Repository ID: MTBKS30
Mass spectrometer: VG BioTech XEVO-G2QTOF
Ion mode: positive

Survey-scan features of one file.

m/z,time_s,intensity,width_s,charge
525.219,425,2.1e2,2,-
211.171,425,1.3e2,7,-
514.322,426,3.3e2,2,-
167.144,426,2.0e2,1,-
149.931,426,1.8e2,22,-
102.014,426,1.3e2,3,-
295.230,426,1.6e2,3,-
182.959,426,1.4e2,5,-
487.273,426,3.4e2,3,1
305.127,426,1.5e2,4,-
514.311,427,1.7e2,2,-
436.258,428,3.7e2,5,-
486.272,428,1.9e2,3,-
301.175,428,1.4e2,2,-
451.243,428,2.4e2,5,-
169.975,428,1.5e2,2,-
187.093,428,1.3e2,3,-
472.276,428,4.0e2,4,-
488.306,428,2.7e2,6,-
487.264,428,2.4e2,3,-
507.300,428,1.7e2,6,-
470.267,428,1.6e2,3,-
249.170,428,1.5e2,2,-
509.226,429,2.1e2,2,-
533.318,429,1.5e2,3,-
485.258,429,3.1e2,3,-
311.200,429,2.2e2,3,-
417.243,430,3.1e2,4,-
251.204,430,1.5e2,4,-
977.567,430,4.6e2,4,1
284.610,430,3.2e2,3,-
469.268,430,2.1e2,3,-
223.988,430,1.5e2,8,-
265.159,432,5.6e2,5,-
995.492,432,1.7e2,6,-
195.994,432,1.6e2,8,-
171.146,432,1.5e2,5,-
149.131,432,1.5e2,6,-
143.040,432,1.4e2,3,-
419.257,432,2.9e2,8,-
185.152,432,1.5e2,7,-
153.128,432,1.5e2,6,-
263.139,432,1.5e2,8,-
975.565,432,1.3e2,4,-
515.314,433,4.7e2,4,-
975.453,433,4.7e2,4,-
224.166,433,3.2e2,8,-
163.038,433,2.2e2,4,-
113.016,433,1.8e2,8,-
112.518,433,1.3e2,8,-
469.251,434,2.8e2,4,-
491.246,434,1.9e2,4,-
508.215,435,5.6e2,6,1
512.301,435,3.2e2,5,-
143.037,435,1.3e2,7,-
149.932,435,1.3e2,4,-
511.248,436,2.2e2,4,-
91.503,436,1.9e2,5,-
183.136,436,1.5e2,5,-
624.309,436,1.4e2,5,-
269.192,436,1.3e2,6,-
397.214,437,1.9e2,5,-
224.161,437,3.9e2,6,-
469.257,437,3.0e2,7,1
453.252,437,2.2e2,2,-
490.314,437,2.2e2,3,-
90.503,437,2.1e2,7,-
453.270,438,1.4e2,4,-
167.145,438,1.6e2,6,-
169.983,438,1.6e2,6,-
184.985,438,4.1e2,23,-
186.979,438,2.9e2,3,-
111.522,440,2.3e2,6,-
156.991,440,2.8e2,3,-
113.101,440,1.4e2,6,-
182.962,440,1.5e2,7,-
186.954,441,1.8e2,1,-
149.928,441,1.6e2,4,-
163.039,441,2.7e2,4,-
143.040,441,1.5e2,2,-
190.958,441,1.7e2,3,-
284.173,441,1.7e2,2,-
499.234,441,2.3e2,7,-
169.976,441,1.7e2,5,-
185.152,441,1.5e2,4,-
253.215,442,1.3e2,8,-
500.241,442,1.7e2,2,-
184.981,442,2.3e2,7,-
499.218,442,1.9e2,2,-
264.103,443,1.7e2,5,-
532.317,443,1.6e2,3,-
213.183,443,1.5e2,6,-
275.174,443,1.4e2,5,-
417.240,443,4.3e2,2,-
305.127,443,2.7e2,4,-
285.111,443,2.3e2,3,-
285.182,443,1.7e2,5,-
285.610,444,4.2e2,5,-
268.176,444,3.3e2,5,-
171.078,444,1.3e2,3,-
112.516,444,1.3e2,7,-
284.614,445,5.7e2,5,-
169.084,445,3.1e2,10,-
143.070,445,2.4e2,4,-
264.092,445,1.4e2,4,-
941.544,445,1.4e2,4,-
509.236,445,2.6e2,7,-
111.519,445,1.8e2,6,-
488.302,446,4.1e2,5,1
417.247,446,2.6e2,4,-
454.273,446,2.5e2,6,-
488.280,446,1.7e2,4,-
514.307,446,1.5e2,5,-
509.217,446,2.2e2,5,-
102.013,446,1.5e2,5,-
535.237,446,1.3e2,4,-
516.332,447,2.9e2,7,-
517.337,447,1.9e2,5,-
171.151,449,3.0e2,4,-
169.974,449,2.4e2,3,-
182.981,449,1.4e2,7,-
128.104,449,1.4e2,8,-
295.223,449,1.9e2,1,-
130.049,449,1.6e2,11,-
432.245,450,1.4e2,2,-
143.038,450,1.3e2,4,-
111.518,450,1.3e2,1,-
139.988,450,3.7e2,4,-
184.989,450,1.8e2,6,-
156.987,450,1.3e2,2,-
142.123,450,2.6e2,2,-
488.312,451,1.8e2,2,-
223.989,451,1.4e2,2,-
387.186,451,3.0e2,2,-
171.147,451,1.3e2,2,-
142.119,451,1.6e2,7,-
131.534,451,1.5e2,2,-
113.101,451,1.4e2,3,-
509.222,452,1.9e2,2,-
181.159,452,1.5e2,2,-
267.177,452,2.6e2,1,-
169.976,452,2.6e2,4,-
177.051,452,2.1e2,2,-
142.126,452,1.9e2,2,-
453.279,452,1.6e2,1,-
251.203,452,1.5e2,2,-
147.930,452,1.4e2,6,-
498.263,452,3.9e2,2,-
90.506,452,3.0e2,13,-
580.325,452,2.2e2,4,-
488.293,452,2.2e2,2,-
163.039,452,2.0e2,4,-
454.267,452,2.0e2,3,-
553.231,452,1.7e2,2,-
153.133,452,1.3e2,2,-
110.020,453,2.1e2,7,-
163.035,453,1.5e2,4,-
316.286,453,4.6e2,4,1
504.304,453,1.3e2,3,-
316.276,453,2.8e2,4,-
533.305,453,2.1e2,2,-
140.996,453,1.6e2,2,-
531.318,453,1.5e2,3,-
190.958,453,1.4e2,3,-
496.268,454,5.0e2,1,-
496.286,454,3.1e2,2,-
532.330,454,3.0e2,3,-
153.128,454,2.7e2,5,-
169.090,454,2.1e2,2,-
225.179,454,1.6e2,4,-
186.954,454,1.3e2,2,-
102.013,454,1.3e2,2,-
533.323,454,1.3e2,5,-
532.305,454,4.9e2,6,-
130.008,454,3.4e2,5,-
560.342,454,1.9e2,3,-
186.984,454,1.5e2,3,-
149.926,454,1.4e2,3,-
328.131,454,1.4e2,3,-
211.170,454,1.3e2,1,-
327.131,455,2.5e2,3,-
469.259,455,2.0e2,6,-
94.045,455,1.7e2,2,-
182.961,455,1.6e2,6,-
182.982,455,1.5e2,2,-
130.963,455,1.3e2,2,-
267.176,455,2.8e2,5,-
327.125,455,2.3e2,4,-
491.295,456,2.7e2,2,-
111.520,456,2.5e2,4,-
515.284,456,2.1e2,1,-
156.988,456,1.4e2,2,-
306.617,456,2.8e2,6,-
90.504,456,2.3e2,6,-
553.243,456,3.7e2,5,-
149.930,456,2.3e2,5,-
186.980,456,2.1e2,3,-
188.959,456,1.6e2,3,-
213.182,456,1.4e2,3,-
295.226,457,2.0e2,3,-
491.309,457,1.9e2,3,-
169.085,457,2.8e2,3,-
171.142,457,2.3e2,3,-
128.948,457,1.4e2,3,-
509.235,458,3.9e2,4,-
479.269,458,2.7e2,3,-
184.984,459,4.1e2,3,-
142.122,459,3.0e2,8,-
110.019,459,1.8e2,3,-
1003.572,459,1.7e2,2,-
113.015,459,1.6e2,3,-
91.502,459,1.5e2,11,-
509.228,460,5.2e2,4,-
223.989,460,2.3e2,2,-
417.238,460,1.9e2,2,-
295.220,460,1.8e2,2,-
453.251,460,1.5e2,4,-
309.177,460,1.9e2,2,-
514.320,460,1.7e2,4,-
517.337,460,1.4e2,3,-
311.194,460,3.1e2,2,-
199.172,460,1.3e2,3,-
188.956,460,1.3e2,1,-
489.309,461,2.1e2,1,-
510.226,461,1.7e2,3,-
436.266,461,4.0e2,2,-
417.242,461,3.2e2,2,-
1003.320,461,2.4e2,3,-
532.326,461,2.0e2,1,-
151.033,461,1.3e2,2,-
516.335,461,4.3e2,3,-
94.044,461,1.3e2,3,-
451.249,462,2.4e2,2,-
472.672,462,1.5e2,1,-
110.017,462,1.5e2,2,-
186.953,462,1.3e2,3,-
128.950,462,1.8e2,4,-
307.167,462,1.5e2,2,-
171.149,462,1.3e2,2,-
90.505,462,2.8e2,4,-
186.982,462,1.7e2,3,-
435.243,462,4.5e2,3,-
1003.817,462,2.4e2,4,-
469.248,462,1.3e2,2,-
184.981,463,2.3e2,2,-
169.083,463,2.1e2,2,-
195.993,463,1.6e2,8,-
172.169,463,4.2e2,2,-
169.977,463,2.1e2,1,-
163.036,463,1.9e2,1,-
156.991,463,1.5e2,5,-
213.188,463,1.5e2,3,-
1003.560,463,2.1e2,2,-
188.959,463,1.4e2,3,-
275.199,463,1.4e2,1,-
130.007,464,2.7e2,5,-
223.987,464,2.0e2,2,-
147.930,464,2.0e2,1,-
130.049,464,1.7e2,3,-
197.155,464,1.6e2,2,-
128.107,464,1.6e2,2,-
130.965,464,1.5e2,1,-
269.214,464,1.5e2,4,-
163.040,464,1.4e2,1,-
185.153,465,1.4e2,9,-
184.987,465,3.6e2,4,-
130.010,465,2.1e2,6,-
113.102,465,1.5e2,4,-
102.013,465,1.4e2,6,-
113.016,465,3.3e2,5,-
112.516,465,2.9e2,1,-
147.933,465,2.3e2,2,-
469.246,465,2.1e2,4,-
516.343,465,1.5e2,3,-
169.980,465,1.3e2,2,-
415.227,466,2.0e2,4,-
251.198,466,2.2e2,4,-
199.166,466,2.1e2,2,-
453.247,466,1.5e2,3,-
131.533,466,1.4e2,5,-
469.261,466,3.1e2,4,-
188.957,466,1.8e2,3,-
190.959,466,1.4e2,4,-
509.229,466,1.3e2,4,-
157.999,467,3.1e2,5,-
433.238,467,3.7e2,5,-
148.060,467,1.6e2,4,-
532.322,467,1.4e2,3,-
267.174,468,2.2e2,6,-
197.149,468,1.3e2,3,-
130.966,468,1.3e2,7,-
139.987,469,2.9e2,7,-
453.269,469,1.3e2,3,-
186.979,469,1.9e2,6,-
128.949,469,1.4e2,1,-
1003.316,469,1.4e2,5,-
156.989,469,1.3e2,4,-
85.073,469,1.3e2,3,-
452.249,469,3.9e2,1,-
487.273,470,1.3e2,2,-
128.107,470,1.3e2,1,-
112.517,470,2.1e2,3,-
307.167,470,2.0e2,1,-
141.983,470,1.8e2,3,-
184.984,470,4.3e2,10,-
130.002,470,1.9e2,1,-
275.203,470,2.0e2,3,-
163.033,470,1.4e2,3,-
349.178,470,1.3e2,1,-
171.146,470,1.3e2,2,-
223.989,471,2.1e2,8,-
275.199,471,1.4e2,2,-
381.081,471,2.4e2,2,-
269.210,471,1.8e2,6,-
195.992,471,1.6e2,1,-
169.975,471,1.8e2,2,-
293.210,471,1.8e2,4,-
188.957,471,1.7e2,4,-
142.122,472,2.8e2,7,-
199.166,472,1.8e2,3,-
224.160,472,4.5e2,1,-
111.522,472,2.8e2,1,-
281.253,472,2.0e2,1,-
110.019,473,2.3e2,1,-
102.012,473,1.3e2,4,-
112.516,473,2.4e2,2,-
295.232,473,1.6e2,2,-
140.998,473,1.2e2,2,-
451.242,473,1.3e2,1,-
158.000,473,4.5e2,6,-
307.169,473,2.3e2,1,-
113.101,473,1.4e2,3,-
130.048,474,1.8e2,2,-
433.244,474,2.3e2,2,-
223.984,474,1.9e2,5,-
131.533,474,1.9e2,2,-
128.107,474,1.6e2,11,-
190.957,474,1.3e2,9,-
451.249,474,3.3e2,2,-
91.503,474,1.6e2,8,-
269.210,474,1.4e2,2,-
281.247,474,3.3e2,6,-
251.201,474,1.9e2,6,-
469.260,474,1.9e2,7,-
267.168,474,1.7e2,2,-
269.215,474,1.5e2,6,-
163.147,474,1.5e2,2,-
111.520,475,4.0e2,7,-
186.982,475,2.0e2,18,-
163.040,475,2.0e2,8,-
158.004,476,4.9e2,4,-
90.504,476,4.0e2,7,-
258.631,476,2.0e2,6,-
130.004,476,1.4e2,5,-
181.157,476,1.3e2,15,-
279.147,478,4.3e2,6,-
249.163,478,3.4e2,6,-
90.506,478,3.3e2,7,-
155.085,478,3.0e2,6,-
514.320,479,3.6e2,7,-
981.527,479,2.6e2,5,-
141.980,479,1.6e2,7,-
555.344,479,1.3e2,6,-
171.150,480,1.7e2,6,-
571.351,480,1.6e2,6,-
142.118,480,1.5e2,8,-
437.267,481,4.6e2,3,-
186.978,481,2.0e2,7,-
153.128,481,1.5e2,6,-
213.182,481,1.5e2,7,-
130.964,482,1.6e2,6,-
223.988,482,2.0e2,3,-
493.241,482,1.8e2,2,-
169.977,482,1.8e2,8,-
472.303,482,1.9e2,3,-
128.952,482,1.8e2,7,-
500.338,482,1.3e2,3,-
455.279,483,1.6e2,8,-
281.248,483,4.2e2,2,1
349.173,483,1.3e2,2,-
142.122,483,3.1e2,2,-
269.214,483,1.4e2,6,-
249.186,483,2.0e2,3,-
112.518,483,1.6e2,7,-
251.198,484,1.3e2,2,-
158.005,484,3.7e2,1,-
249.181,484,2.3e2,2,-
130.006,484,2.3e2,6,-
139.987,484,3.8e2,7,-
195.990,484,1.4e2,5,-
227.199,484,1.4e2,1,-
156.989,484,1.8e2,6,-
295.219,485,1.4e2,4,-
113.100,485,1.4e2,1,-
186.978,485,2.4e2,4,-
279.235,485,1.5e2,4,-
297.243,485,1.3e2,4,-
129.126,487,4.0e2,4,-
188.957,487,2.7e2,3,-
111.115,487,1.8e2,3,-
